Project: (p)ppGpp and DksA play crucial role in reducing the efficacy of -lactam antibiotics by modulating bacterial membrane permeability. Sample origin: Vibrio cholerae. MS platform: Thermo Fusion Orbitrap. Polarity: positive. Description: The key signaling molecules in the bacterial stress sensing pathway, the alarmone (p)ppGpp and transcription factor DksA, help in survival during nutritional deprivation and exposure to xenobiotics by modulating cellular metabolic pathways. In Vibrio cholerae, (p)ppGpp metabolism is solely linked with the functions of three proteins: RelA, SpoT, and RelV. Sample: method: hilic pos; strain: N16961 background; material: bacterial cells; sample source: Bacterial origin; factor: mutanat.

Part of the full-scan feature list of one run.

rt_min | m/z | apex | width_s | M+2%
2.17 | 819.074 | 2.5e4 | 19 | -
2.17 | 363.553 | 2.4e4 | 19 | -
2.17 | 341.045 | 2.3e4 | 18 | -
2.17 | 312.547 | 2.2e4 | 18 | -
2.17 | 548.066 | 2.2e4 | 16 | -
2.17 | 552.559 | 2.1e4 | 18 | -
2.17 | 397.045 | 2.1e4 | 21 | -
2.17 | 721.534 | 2.0e4 | 27 | -
2.17 | 817.077 | 1.9e4 | 19 | -
2.17 | 505.048 | 1.9e4 | 21 | -
2.17 | 194.070 | 1.8e4 | 23 | -
2.17 | 979.082 | 1.8e4 | 19 | -
2.17 | 196.067 | 1.8e4 | 23 | -
2.17 | 873.575 | 1.8e4 | 18 | -
2.17 | 311.549 | 1.7e4 | 21 | -
2.17 | 90.061 | 1.7e4 | 23 | -
2.17 | 554.556 | 1.7e4 | 18 | -
2.17 | 874.573 | 1.6e4 | 23 | -
2.17 | 869.081 | 1.6e4 | 19 | -
2.17 | 310.550 | 1.5e4 | 18 | -
2.17 | 978.084 | 1.4e4 | 19 | -
2.17 | 666.054 | 1.3e4 | 18 | -
2.17 | 526.558 | 1.2e4 | 12 | -
2.17 | 601.069 | 1.1e4 | 21 | -
2.17 | 286.044 | 1.1e4 | 19 | -
2.17 | 927.077 | 1.1e4 | 16 | -
2.17 | 871.577 | 1.1e4 | 14 | -
2.17 | 555.554 | 1.1e4 | 23 | -
2.17 | 725.050 | 1.0e4 | 19 | -
2.17 | 815.079 | 9.1e3 | 19 | -
2.17 | 429.018 | 7.6e3 | 25 | -
2.17 | 346.039 | 5.6e3 | 18 | -
2.17 | 343.042 | 5.4e3 | 14 | -
2.20 | 723.532 | 3.1e4 | 32 | -
2.20 | 565.521 | 3.0e4 | 30 | -
2.20 | 883.540 | 2.6e4 | 32 | -
2.20 | 716.026 | 1.8e4 | 34 | -
2.20 | 303.979 | 1.2e4 | 34 | -
2.20 | 430.017 | 9.9e3 | 28 | -
2.20 | 199.970 | 8.5e3 | 34 | -
2.23 | 426.262 | 5.7e4 | 18 | -
2.23 | 734.993 | 2.1e4 | 35 | -
2.23 | 562.344 | 2.0e4 | 18 | -
2.23 | 736.990 | 1.7e4 | 35 | -
2.23 | 316.223 | 1.7e4 | 9 | -
2.23 | 518.317 | 8.8e3 | 18 | -
2.23 | 132.102 | 7.1e3 | 74 | -
2.26 | 758.920 | 6.0e4 | 7 | -
2.26 | 750.932 | 4.6e4 | 7 | -
2.26 | 246.097 | 3.5e4 | 32 | -
2.26 | 650.396 | 3.4e4 | 11 | -
2.26 | 672.409 | 3.4e4 | 12 | -
2.26 | 272.295 | 3.2e4 | 19 | -
2.26 | 606.370 | 3.0e4 | 11 | -
2.26 | 628.383 | 2.6e4 | 12 | -
2.26 | 398.131 | 2.4e4 | 12 | -
2.26 | 264.108 | 2.4e4 | 32 | -
2.26 | 738.951 | 2.3e4 | 9 | -
2.26 | 694.422 | 2.2e4 | 14 | -
2.26 | 584.357 | 2.1e4 | 28 | -
2.26 | 111.055 | 1.7e4 | 63 | -
2.26 | 219.209 | 1.3e4 | 7 | -
2.26 | 346.234 | 1.3e4 | 11 | -
2.26 | 566.428 | 1.1e4 | 7 | -
2.26 | 72.081 | 8.6e3 | 39 | -
2.26 | 137.133 | 7.9e3 | 90 | -
2.26 | 84.045 | 5.6e3 | 11 | -
2.26 | 759.222 | 5.6e3 | 39 | -
2.29 | 775.855 | 7.7e4 | 7 | -
2.29 | 777.852 | 7.0e4 | 7 | -
2.29 | 773.858 | 5.7e4 | 7 | -
2.29 | 796.785 | 5.4e4 | 7 | -
2.29 | 798.782 | 4.7e4 | 7 | -
2.29 | 794.787 | 4.4e4 | 5 | -
2.29 | 817.714 | 4.1e4 | 5 | -
2.29 | 360.202 | 3.4e4 | 11 | -
2.29 | 819.711 | 3.4e4 | 5 | -
2.29 | 235.119 | 3.3e4 | 14 | -
2.29 | 838.643 | 3.0e4 | 5 | -
2.29 | 815.717 | 2.7e4 | 5 | -
2.29 | 821.708 | 2.7e4 | 5 | -
2.29 | 434.313 | 2.5e4 | 11 | -
2.29 | 840.640 | 2.3e4 | 7 | -
2.29 | 716.435 | 2.0e4 | 12 | -
2.29 | 792.790 | 1.9e4 | 5 | -
2.29 | 861.570 | 1.8e4 | 7 | -
2.29 | 836.646 | 1.7e4 | 9 | -
2.29 | 842.638 | 1.7e4 | 5 | -
2.29 | 859.573 | 1.7e4 | 7 | -
2.29 | 307.082 | 1.7e4 | 7 | -
2.29 | 738.448 | 1.3e4 | 12 | -
2.29 | 843.599 | 1.2e4 | 9 | -
2.29 | 857.576 | 1.2e4 | 9 | -
2.29 | 173.092 | 1.0e4 | 26 | -
2.29 | 298.097 | 7.0e3 | 23 | -
2.29 | 424.246 | 6.9e3 | 7 | -
2.29 | 70.065 | 6.7e3 | 11 | -
2.29 | 502.244 | 6.0e3 | 32 | -
2.29 | 295.165 | 5.9e3 | 9 | -
2.29 | 374.363 | 5.8e3 | 14 | -
2.29 | 255.243 | 5.7e3 | 21 | -
2.32 | 473.265 | 8.6e4 | 16 | -
2.32 | 302.207 | 7.3e4 | 12 | -
2.32 | 538.244 | 5.5e4 | 9 | -
2.32 | 114.894 | 4.8e4 | 33 | -
2.32 | 302.064 | 3.3e4 | 9 | -
2.32 | 318.720 | 2.9e4 | 12 | -
2.32 | 178.951 | 2.6e4 | 7 | -
2.32 | 322.714 | 2.2e4 | 14 | -
2.32 | 188.825 | 2.1e4 | 14 | -
2.32 | 116.891 | 2.0e4 | 12 | -
2.32 | 96.922 | 1.9e4 | 37 | -
2.32 | 414.215 | 1.8e4 | 30 | -
2.32 | 340.163 | 1.6e4 | 11 | -
2.32 | 258.108 | 1.4e4 | 12 | -
2.32 | 124.052 | 1.4e4 | 9 | -
2.32 | 143.082 | 1.4e4 | 18 | -
2.32 | 123.673 | 1.3e4 | 7 | -
2.32 | 880.502 | 1.2e4 | 9 | -
2.32 | 150.077 | 1.2e4 | 14 | -
2.32 | 660.860 | 1.1e4 | 7 | -
2.32 | 124.407 | 1.1e4 | 7 | -
2.32 | 297.217 | 1.0e4 | 14 | -
2.32 | 818.359 | 9.4e3 | 18 | -
2.32 | 193.108 | 9.3e3 | 11 | -
2.32 | 760.461 | 8.8e3 | 19 | -
2.32 | 170.854 | 7.8e3 | 14 | -
2.32 | 151.097 | 7.3e3 | 30 | -
2.32 | 368.241 | 7.1e3 | 19 | -
2.32 | 480.280 | 6.8e3 | 28 | -
2.32 | 334.295 | 6.8e3 | 12 | -
2.32 | 692.513 | 6.8e3 | 12 | -
2.32 | 139.148 | 5.9e3 | 14 | -
2.35 | 336.691 | 6.6e4 | 14 | -
2.35 | 260.761 | 6.3e4 | 32 | -
2.35 | 262.758 | 6.2e4 | 33 | -
2.35 | 334.693 | 4.3e4 | 12 | -
2.35 | 125.036 | 4.3e4 | 9 | -
2.35 | 320.717 | 3.9e4 | 14 | -
2.35 | 338.688 | 3.9e4 | 14 | -
2.35 | 410.623 | 3.1e4 | 9 | -
2.35 | 199.951 | 2.9e4 | 7 | -
2.35 | 264.755 | 2.9e4 | 33 | -
2.35 | 244.787 | 2.8e4 | 32 | -
2.35 | 186.828 | 2.8e4 | 14 | -
2.35 | 119.060 | 2.7e4 | 9 | -
2.35 | 470.579 | 2.7e4 | 30 | -
2.35 | 486.553 | 2.7e4 | 12 | -
2.35 | 394.649 | 2.7e4 | 14 | -
2.35 | 161.995 | 2.6e4 | 7 | -
2.35 | 412.621 | 2.5e4 | 11 | -
2.35 | 396.647 | 2.3e4 | 12 | -
2.35 | 468.582 | 2.3e4 | 30 | -
2.35 | 195.113 | 1.8e4 | 11 | -
2.35 | 392.652 | 1.8e4 | 11 | -
2.35 | 408.626 | 1.7e4 | 11 | -
2.35 | 258.170 | 1.7e4 | 33 | -
2.35 | 230.248 | 1.7e4 | 11 | -
2.35 | 216.159 | 1.6e4 | 16 | -
2.35 | 165.051 | 1.6e4 | 44 | -
2.35 | 340.686 | 1.5e4 | 14 | -
2.35 | 472.577 | 1.5e4 | 30 | -
2.35 | 342.239 | 1.5e4 | 21 | -
2.35 | 466.585 | 1.3e4 | 21 | -
2.35 | 430.244 | 1.3e4 | 32 | -
2.35 | 398.644 | 1.3e4 | 18 | -
2.35 | 261.037 | 1.2e4 | 11 | -
2.35 | 546.509 | 1.2e4 | 16 | -
2.35 | 248.781 | 1.2e4 | 19 | -
2.35 | 361.712 | 1.2e4 | 28 | -
2.35 | 116.053 | 1.1e4 | 33 | -
2.35 | 558.488 | 1.1e4 | 9 | -
2.35 | 454.605 | 1.1e4 | 30 | -
2.35 | 562.483 | 1.0e4 | 9 | -
2.35 | 452.608 | 1.0e4 | 16 | -
2.35 | 449.349 | 9.5e3 | 16 | -
2.35 | 326.038 | 9.5e3 | 12 | -
2.35 | 482.559 | 9.0e3 | 25 | -
2.35 | 188.092 | 8.4e3 | 18 | -
2.35 | 170.096 | 8.0e3 | 27 | -
2.35 | 96.045 | 8.0e3 | 9 | -
2.35 | 537.166 | 8.0e3 | 16 | -
2.35 | 184.144 | 7.6e3 | 46 | -
2.35 | 324.712 | 7.6e3 | 9 | -
2.35 | 421.317 | 7.4e3 | 25 | -
2.35 | 381.217 | 7.1e3 | 16 | -
2.35 | 903.429 | 7.0e3 | 7 | -
2.35 | 490.548 | 6.9e3 | 16 | -
2.35 | 436.087 | 6.8e3 | 9 | -
2.35 | 320.243 | 6.8e3 | 14 | -
2.35 | 216.069 | 6.5e3 | 9 | -
2.35 | 81.045 | 6.4e3 | 26 | -
2.35 | 739.531 | 6.1e3 | 16 | -
2.35 | 905.426 | 5.8e3 | 7 | -
2.37 | 138.055 | 1.4e4 | 9 | -
2.37 | 587.861 | 1.2e4 | 26 | -
2.37 | 124.026 | 1.2e4 | 7 | -
2.37 | 477.951 | 9.9e3 | 25 | -
2.37 | 585.863 | 8.0e3 | 28 | -
2.37 | 513.928 | 8.0e3 | 14 | -
